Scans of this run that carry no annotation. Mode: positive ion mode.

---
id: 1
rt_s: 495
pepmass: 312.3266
msms:
  - {mz: 251.224, intensity: 75}
  - {mz: 278.862, intensity: 78}
  - {mz: 286.128, intensity: 75}
  - {mz: 310.294, intensity: 98}
  - {mz: 312.322, intensity: 999}

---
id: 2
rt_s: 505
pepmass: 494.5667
msms:
  - {mz: 98.946, intensity: 48}
  - {mz: 98.985, intensity: 94}
  - {mz: 119.084, intensity: 31}
  - {mz: 146.111, intensity: 29}
  - {mz: 165.968, intensity: 24}
  - {mz: 166.092, intensity: 32}
  - {mz: 173.979, intensity: 32}
  - {mz: 175.149, intensity: 20}
  - {mz: 317.323, intensity: 19}
  - {mz: 415.240, intensity: 21}
  - {mz: 415.357, intensity: 41}
  - {mz: 433.988, intensity: 18}
  - {mz: 435.358, intensity: 20}
  - {mz: 449.436, intensity: 23}
  - {mz: 465.372, intensity: 15}
  - {mz: 491.729, intensity: 19}
  - {mz: 491.837, intensity: 19}
  - {mz: 492.379, intensity: 28}
  - {mz: 492.543, intensity: 15}
  - {mz: 494.569, intensity: 999}

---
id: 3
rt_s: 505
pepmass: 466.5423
msms:
  - {mz: 95.083, intensity: 91}
  - {mz: 111.115, intensity: 50}
  - {mz: 133.088, intensity: 85}
  - {mz: 171.100, intensity: 99}
  - {mz: 223.035, intensity: 77}
  - {mz: 229.160, intensity: 110}
  - {mz: 239.148, intensity: 85}
  - {mz: 242.245, intensity: 88}
  - {mz: 243.288, intensity: 69}
  - {mz: 262.100, intensity: 91}
  - {mz: 263.229, intensity: 61}
  - {mz: 284.031, intensity: 66}
  - {mz: 284.819, intensity: 80}
  - {mz: 433.227, intensity: 58}
  - {mz: 440.863, intensity: 58}
  - {mz: 464.223, intensity: 80}
  - {mz: 464.299, intensity: 127}
  - {mz: 466.536, intensity: 999}

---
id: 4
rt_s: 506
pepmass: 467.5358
msms:
  - {mz: 109.100, intensity: 209}
  - {mz: 229.201, intensity: 216}
  - {mz: 239.095, intensity: 169}
  - {mz: 267.991, intensity: 182}
  - {mz: 293.295, intensity: 128}
  - {mz: 297.264, intensity: 196}
  - {mz: 301.060, intensity: 155}
  - {mz: 302.124, intensity: 128}
  - {mz: 323.265, intensity: 121}
  - {mz: 341.262, intensity: 128}
  - {mz: 353.151, intensity: 148}
  - {mz: 392.193, intensity: 135}
  - {mz: 409.301, intensity: 135}
  - {mz: 432.139, intensity: 236}
  - {mz: 464.520, intensity: 115}
  - {mz: 465.220, intensity: 108}
  - {mz: 465.348, intensity: 128}
  - {mz: 467.535, intensity: 999}

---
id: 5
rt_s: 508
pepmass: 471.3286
msms:
  - {mz: 170.999, intensity: 78}
  - {mz: 173.036, intensity: 160}
  - {mz: 227.191, intensity: 107}
  - {mz: 233.181, intensity: 81}
  - {mz: 237.769, intensity: 75}
  - {mz: 292.236, intensity: 68}
  - {mz: 320.100, intensity: 52}
  - {mz: 353.151, intensity: 98}
  - {mz: 363.181, intensity: 85}
  - {mz: 417.245, intensity: 218}
  - {mz: 452.422, intensity: 124}
  - {mz: 468.298, intensity: 111}
  - {mz: 468.350, intensity: 120}
  - {mz: 468.540, intensity: 88}
  - {mz: 469.343, intensity: 55}
  - {mz: 469.412, intensity: 101}
  - {mz: 471.329, intensity: 999}

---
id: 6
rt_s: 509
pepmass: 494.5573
msms:
  - {mz: 85.067, intensity: 686}
  - {mz: 89.061, intensity: 705}
  - {mz: 98.982, intensity: 999}
  - {mz: 117.092, intensity: 666}
  - {mz: 117.960, intensity: 451}
  - {mz: 119.834, intensity: 588}
  - {mz: 165.084, intensity: 470}
  - {mz: 195.129, intensity: 686}
  - {mz: 233.222, intensity: 490}
  - {mz: 267.052, intensity: 549}
  - {mz: 267.177, intensity: 529}
  - {mz: 270.318, intensity: 451}
  - {mz: 275.267, intensity: 529}
  - {mz: 283.155, intensity: 529}
  - {mz: 283.261, intensity: 411}
  - {mz: 312.240, intensity: 451}
  - {mz: 375.206, intensity: 647}
  - {mz: 435.363, intensity: 783}
  - {mz: 482.139, intensity: 510}
  - {mz: 491.356, intensity: 372}
  - {mz: 491.433, intensity: 607}
  - {mz: 492.543, intensity: 568}

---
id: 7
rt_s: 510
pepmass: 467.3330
msms:
  - {mz: 111.115, intensity: 177}
  - {mz: 137.008, intensity: 164}
  - {mz: 145.097, intensity: 116}
  - {mz: 159.084, intensity: 128}
  - {mz: 177.127, intensity: 152}
  - {mz: 184.157, intensity: 158}
  - {mz: 242.248, intensity: 268}
  - {mz: 332.231, intensity: 140}
  - {mz: 341.285, intensity: 122}
  - {mz: 372.210, intensity: 104}
  - {mz: 464.366, intensity: 158}
  - {mz: 465.227, intensity: 122}
  - {mz: 465.354, intensity: 134}
  - {mz: 467.338, intensity: 999}

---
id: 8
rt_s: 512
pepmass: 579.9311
msms:
  - {mz: 98.977, intensity: 242}
  - {mz: 108.087, intensity: 257}
  - {mz: 117.092, intensity: 301}
  - {mz: 159.141, intensity: 287}
  - {mz: 173.155, intensity: 338}
  - {mz: 186.120, intensity: 426}
  - {mz: 204.156, intensity: 389}
  - {mz: 222.227, intensity: 242}
  - {mz: 229.148, intensity: 309}
  - {mz: 253.288, intensity: 250}
  - {mz: 272.711, intensity: 272}
  - {mz: 301.282, intensity: 213}
  - {mz: 309.211, intensity: 330}
  - {mz: 311.292, intensity: 999}
  - {mz: 330.241, intensity: 228}
  - {mz: 364.171, intensity: 272}
  - {mz: 394.202, intensity: 213}
  - {mz: 415.353, intensity: 316}
  - {mz: 445.327, intensity: 213}
  - {mz: 447.289, intensity: 330}
  - {mz: 562.408, intensity: 228}
  - {mz: 577.411, intensity: 411}

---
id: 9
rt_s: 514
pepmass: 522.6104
msms:
  - {mz: 111.115, intensity: 460}
  - {mz: 115.073, intensity: 480}
  - {mz: 121.097, intensity: 340}
  - {mz: 172.925, intensity: 899}
  - {mz: 177.115, intensity: 999}
  - {mz: 203.098, intensity: 380}
  - {mz: 227.201, intensity: 659}
  - {mz: 300.068, intensity: 559}
  - {mz: 311.332, intensity: 899}
  - {mz: 312.297, intensity: 719}
  - {mz: 339.323, intensity: 619}
  - {mz: 345.258, intensity: 519}
  - {mz: 353.263, intensity: 500}
  - {mz: 357.154, intensity: 460}
  - {mz: 417.029, intensity: 360}
  - {mz: 460.906, intensity: 519}
  - {mz: 466.283, intensity: 679}
  - {mz: 503.422, intensity: 360}
  - {mz: 514.354, intensity: 480}
  - {mz: 520.095, intensity: 460}
  - {mz: 520.554, intensity: 360}

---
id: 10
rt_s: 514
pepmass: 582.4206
msms:
  - {mz: 81.032, intensity: 445}
  - {mz: 85.065, intensity: 307}
  - {mz: 117.066, intensity: 356}
  - {mz: 127.115, intensity: 277}
  - {mz: 156.100, intensity: 376}
  - {mz: 170.114, intensity: 326}
  - {mz: 175.135, intensity: 524}
  - {mz: 214.158, intensity: 871}
  - {mz: 215.143, intensity: 297}
  - {mz: 227.196, intensity: 999}
  - {mz: 243.176, intensity: 594}
  - {mz: 253.167, intensity: 346}
  - {mz: 255.234, intensity: 297}
  - {mz: 283.263, intensity: 623}
  - {mz: 311.293, intensity: 425}
  - {mz: 330.739, intensity: 336}
  - {mz: 339.279, intensity: 297}
  - {mz: 522.312, intensity: 287}
  - {mz: 544.742, intensity: 297}
  - {mz: 554.889, intensity: 376}
  - {mz: 580.400, intensity: 683}
  - {mz: 580.498, intensity: 307}

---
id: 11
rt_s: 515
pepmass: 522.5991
msms:
  - {mz: 83.083, intensity: 33}
  - {mz: 133.085, intensity: 21}
  - {mz: 139.143, intensity: 30}
  - {mz: 177.087, intensity: 45}
  - {mz: 177.164, intensity: 22}
  - {mz: 189.121, intensity: 26}
  - {mz: 191.906, intensity: 30}
  - {mz: 231.926, intensity: 27}
  - {mz: 240.877, intensity: 23}
  - {mz: 283.266, intensity: 20}
  - {mz: 311.296, intensity: 48}
  - {mz: 317.324, intensity: 21}
  - {mz: 392.199, intensity: 23}
  - {mz: 400.359, intensity: 19}
  - {mz: 403.259, intensity: 21}
  - {mz: 425.468, intensity: 26}
  - {mz: 431.441, intensity: 37}
  - {mz: 494.832, intensity: 19}
  - {mz: 507.369, intensity: 27}
  - {mz: 507.408, intensity: 52}
  - {mz: 520.589, intensity: 30}
  - {mz: 522.596, intensity: 999}

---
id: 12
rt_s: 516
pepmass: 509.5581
msms:
  - {mz: 89.062, intensity: 134}
  - {mz: 103.122, intensity: 100}
  - {mz: 117.088, intensity: 340}
  - {mz: 133.078, intensity: 100}
  - {mz: 146.111, intensity: 109}
  - {mz: 147.111, intensity: 161}
  - {mz: 166.111, intensity: 91}
  - {mz: 175.140, intensity: 149}
  - {mz: 183.091, intensity: 115}
  - {mz: 205.103, intensity: 97}
  - {mz: 217.183, intensity: 100}
  - {mz: 233.177, intensity: 100}
  - {mz: 256.264, intensity: 273}
  - {mz: 258.280, intensity: 103}
  - {mz: 282.280, intensity: 161}
  - {mz: 284.300, intensity: 125}
  - {mz: 326.268, intensity: 118}
  - {mz: 429.913, intensity: 109}
  - {mz: 479.274, intensity: 121}
  - {mz: 507.325, intensity: 161}
  - {mz: 507.357, intensity: 85}
  - {mz: 509.551, intensity: 999}

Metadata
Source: Homo sapiens
Acquired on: maXis
Study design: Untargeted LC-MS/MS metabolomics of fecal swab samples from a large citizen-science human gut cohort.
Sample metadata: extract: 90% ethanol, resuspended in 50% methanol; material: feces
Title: AmericanGut3K dataset
